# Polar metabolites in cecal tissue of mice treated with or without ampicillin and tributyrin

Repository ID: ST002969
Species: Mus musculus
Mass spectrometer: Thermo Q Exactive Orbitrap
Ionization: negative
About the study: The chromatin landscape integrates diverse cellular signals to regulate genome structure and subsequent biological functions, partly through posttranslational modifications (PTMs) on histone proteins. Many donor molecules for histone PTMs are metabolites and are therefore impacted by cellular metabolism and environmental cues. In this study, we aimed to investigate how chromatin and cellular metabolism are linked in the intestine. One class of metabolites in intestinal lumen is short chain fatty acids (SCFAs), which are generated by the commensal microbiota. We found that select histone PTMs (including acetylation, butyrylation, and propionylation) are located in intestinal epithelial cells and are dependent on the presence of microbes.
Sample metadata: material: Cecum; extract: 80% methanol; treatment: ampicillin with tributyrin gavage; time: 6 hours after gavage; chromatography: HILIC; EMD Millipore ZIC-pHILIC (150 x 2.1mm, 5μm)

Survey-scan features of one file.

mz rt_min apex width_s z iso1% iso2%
138.056 7.83 6.8e4 23 - - -
60.977 7.86 1.6e5 28 - - -
215.050 7.86 6.9e4 19 - - -
464.171 7.86 1.7e5 13 1 20 4
451.091 7.86 8.8e4 92 - - -
82.041 7.89 4.0e5 34 - - -
131.036 7.89 1.2e5 11 - - -
90.010 7.89 1.0e5 8 - - -
159.030 7.89 8.0e4 27 - - -
93.009 7.89 7.8e4 6 - - -
172.063 7.89 5.8e4 8 - - -
355.045 7.92 7.2e4 12 - - -
192.034 7.92 5.9e4 42 - - -
296.617 7.95 2.4e5 27 - - -
123.902 7.95 8.3e4 45 - - -
75.009 7.99 3.3e5 27 - - -
57.034 7.99 3.0e5 77 - - -
61.008 7.99 1.6e5 6 - - -
59.025 7.99 1.4e5 19 - - -
103.004 7.99 7.2e4 23 - - -
567.278 7.99 2.9e5 19 1 28 5
594.242 7.99 1.3e5 19 1 28 -
84.951 8.02 5.4e5 23 - - -
327.024 8.02 2.7e5 21 1 13 29
110.025 8.02 1.6e5 19 - - -
297.118 8.02 8.7e4 21 - - -
281.036 8.02 7.0e4 21 - - -
494.122 8.02 2.8e5 15 - - -
535.183 8.02 1.3e5 15 1 28 7
481.195 8.02 9.8e4 23 1 29 8
525.088 8.02 5.7e4 15 1 21 12
251.079 8.05 4.7e5 15 1 10 -
279.039 8.05 2.6e5 17 - - -
128.010 8.05 2.4e5 27 - - -
200.056 8.05 1.7e5 17 - - -
72.992 8.05 1.7e5 12 - - -
306.058 8.05 1.6e5 19 - - -
200.002 8.05 1.5e5 17 - - -
131.036 8.05 1.3e5 12 - - -
108.020 8.05 1.1e5 27 - - -
122.036 8.05 1.1e5 6 - - -
103.015 8.05 8.5e4 17 - - -
122.025 8.05 8.4e4 49 - - -
311.050 8.05 6.4e4 17 - - -
454.151 8.06 1.6e5 19 - - -
509.114 8.06 7.5e4 15 1 18 -
91.030 8.08 2.2e5 29 - - -
220.028 8.08 1.9e5 19 1 10 -
244.059 8.08 6.7e4 17 - - -
84.046 8.08 6.5e4 23 - - -
88.988 8.08 5.9e4 57 - - -
363.107 8.08 5.8e4 15 - - -
443.156 8.09 1.8e5 17 1 24 6
121.030 8.11 1.6e5 147 - - -
72.993 8.11 1.6e5 13 - - -
60.978 8.11 1.4e5 8 - - -
166.030 8.11 1.4e5 23 - - -
96.970 8.11 8.1e4 55 - - -
442.079 8.12 2.4e5 29 - - -
631.298 8.12 7.1e4 34 2 67 -
251.104 8.15 8.6e4 19 - - -
93.009 8.15 7.5e4 8 - - -
245.078 8.15 6.4e4 15 - - -
88.012 8.15 5.6e4 30 - - -
213.976 8.18 5.6e5 27 - - -
61.008 8.18 1.6e5 12 - - -
214.974 8.18 6.4e4 23 - - -
475.089 8.18 1.4e5 21 1 24 -
72.991 8.21 1.9e5 34 - - -
131.036 8.21 1.3e5 8 - - -
483.105 8.22 7.4e4 17 1 26 -
69.009 8.24 1.1e5 25 - - -
379.101 8.24 8.9e4 13 - - -
172.098 8.24 6.6e4 57 - - -
647.315 8.25 1.0e5 53 - - -
163.018 8.27 4.5e5 25 - - -
111.009 8.27 4.0e5 13 - - -
779.378 8.28 6.5e4 27 - - -
745.175 8.28 6.5e4 15 1 38 -
217.119 8.31 1.0e5 34 - - -
214.478 8.31 9.7e4 25 - - -
204.067 8.31 8.9e4 17 - - -
293.997 8.31 7.1e4 26 - - -
157.013 8.31 6.1e4 23 - - -
199.025 8.31 5.8e4 15 - - -
136.028 8.34 3.1e5 17 - - -
136.007 8.34 1.1e5 27 - - -
131.036 8.34 8.5e4 8 - - -
185.012 8.34 7.3e4 23 - - -
217.016 8.34 6.8e4 26 - - -
346.119 8.34 6.5e4 15 - - -
203.019 8.34 6.1e4 17 - - -
447.094 8.34 4.8e5 17 1 24 5
778.375 8.34 1.6e5 27 - - -
295.609 8.37 4.9e5 17 - - -
294.993 8.37 2.4e5 26 1 7 -
293.052 8.37 1.1e5 17 - - -
614.208 8.37 6.1e4 15 1 32 -
82.041 8.40 4.3e5 220 - - -
68.014 8.40 2.3e5 32 - - -
66.010 8.40 1.7e5 13 - - -
61.008 8.40 1.5e5 15 - - -
371.098 8.40 1.2e5 17 - - -
637.142 8.41 4.7e5 21 1 32 9
457.115 8.41 8.9e4 15 1 27 -
132.057 8.43 5.1e5 11 - - -
239.077 8.43 4.6e5 19 1 8 -
121.052 8.43 2.6e5 11 - - -
193.072 8.43 2.3e5 19 1 10 -
72.993 8.43 1.9e5 13 - - -
136.052 8.43 1.8e5 21 - - -
133.052 8.43 1.7e5 7 - - -
131.036 8.43 1.5e5 6 - - -
171.068 8.43 1.5e5 11 - - -
296.111 8.43 1.5e5 17 - - -
118.041 8.43 1.4e5 28 - - -
159.068 8.43 1.2e5 13 - - -
296.100 8.43 1.2e5 17 - - -
134.072 8.43 1.0e5 9 - - -
393.084 8.43 9.3e4 17 - - -
93.009 8.43 7.7e4 21 - - -
177.078 8.43 7.4e4 17 - - -
121.041 8.43 7.1e4 40 - - -
96.057 8.43 7.1e4 11 - - -
84.020 8.43 7.0e4 7 - - -
198.078 8.43 6.3e4 32 - - -
172.063 8.43 6.1e4 6 - - -
107.038 8.43 5.7e4 11 - - -
701.118 8.44 9.3e4 15 1 37 12
201.088 8.46 9.9e4 23 - - -
483.237 8.47 1.4e5 51 1 24 -
693.132 8.47 8.4e4 17 1 33 11
111.009 8.49 4.5e5 13 - - -
116.007 8.49 7.6e4 53 - - -
669.306 8.50 3.2e5 47 1 31 -
646.304 8.50 1.7e5 47 2 70 -
662.298 8.53 6.3e4 43 2 72 -
126.031 8.56 9.9e4 258 - - -
651.158 8.56 2.4e5 21 1 32 8
101.025 8.59 2.8e5 89 - - -
60.978 8.59 1.6e5 11 - - -
190.051 8.59 1.2e5 21 - - -
131.036 8.59 1.1e5 8 - - -
669.808 8.59 2.1e5 45 1 16 -
497.240 8.59 1.3e5 21 1 24 5
166.054 8.62 4.3e5 220 - - -
61.008 8.62 1.1e5 8 - - -
179.035 8.65 1.6e5 25 - - -
593.152 8.66 6.1e4 17 1 29 8
61.008 8.68 1.5e5 17 - - -
72.993 8.68 1.4e5 8 - - -
214.984 8.68 7.2e4 15 - - -
62.997 8.71 5.3e5 255 - - -
133.052 8.74 7.5e4 8 - - -
111.009 8.78 4.5e5 11 - - -
132.057 8.78 3.9e5 13 1 8 -
66.010 8.78 1.8e5 13 - - -
131.036 8.78 1.2e5 13 - - -
69.009 8.78 1.1e5 13 - - -
114.020 8.78 8.6e4 127 - - -
93.009 8.78 7.3e4 9 - - -
528.264 8.78 5.6e5 21 1 31 4
537.198 8.78 6.5e4 21 1 32 -
296.617 8.81 4.1e5 19 2 34 -
145.052 8.81 3.4e5 13 1 8 -
128.035 8.81 2.6e5 134 - - -
91.030 8.81 2.2e5 17 - - -
130.041 8.81 1.5e5 13 - - -
147.068 8.81 1.4e5 11 - - -
157.052 8.81 1.3e5 13 - - -
226.083 8.81 1.2e5 13 - - -
144.057 8.81 7.7e4 11 - - -
146.072 8.81 7.2e4 11 - - -
198.078 8.81 6.3e4 13 - - -
228.055 8.84 7.2e4 15 - - -
187.061 8.84 6.2e4 34 - - -
102.056 8.87 2.8e5 23 1 6 -
160.061 8.87 2.1e5 27 1 8 24
168.034 8.87 8.7e4 17 - - -
432.181 8.87 7.5e4 21 - - -
136.019 8.90 9.8e4 11 - - -
678.808 8.91 1.2e5 34 1 7 -
648.194 8.91 5.7e4 21 - - -
59.014 8.97 3.1e5 17 - - -
188.056 8.97 2.9e5 27 - - -
209.067 8.97 5.6e4 28 - - -
60.977 9.00 1.6e5 30 - - -
133.052 9.00 1.4e5 8 - - -
108.020 9.00 1.4e5 8 - - -
159.068 9.00 1.2e5 8 - - -
122.036 9.00 1.2e5 9 - - -
147.068 9.00 1.1e5 8 - - -
186.078 9.00 1.0e5 8 - - -
105.046 9.00 9.8e4 21 - - -
90.010 9.00 9.0e4 21 - - -
81.046 9.00 7.8e4 23 - - -
173.083 9.00 7.7e4 11 - - -
345.228 9.00 5.8e4 36 - - -
132.012 9.03 5.1e5 21 - - -
226.996 9.03 7.2e4 30 - - -
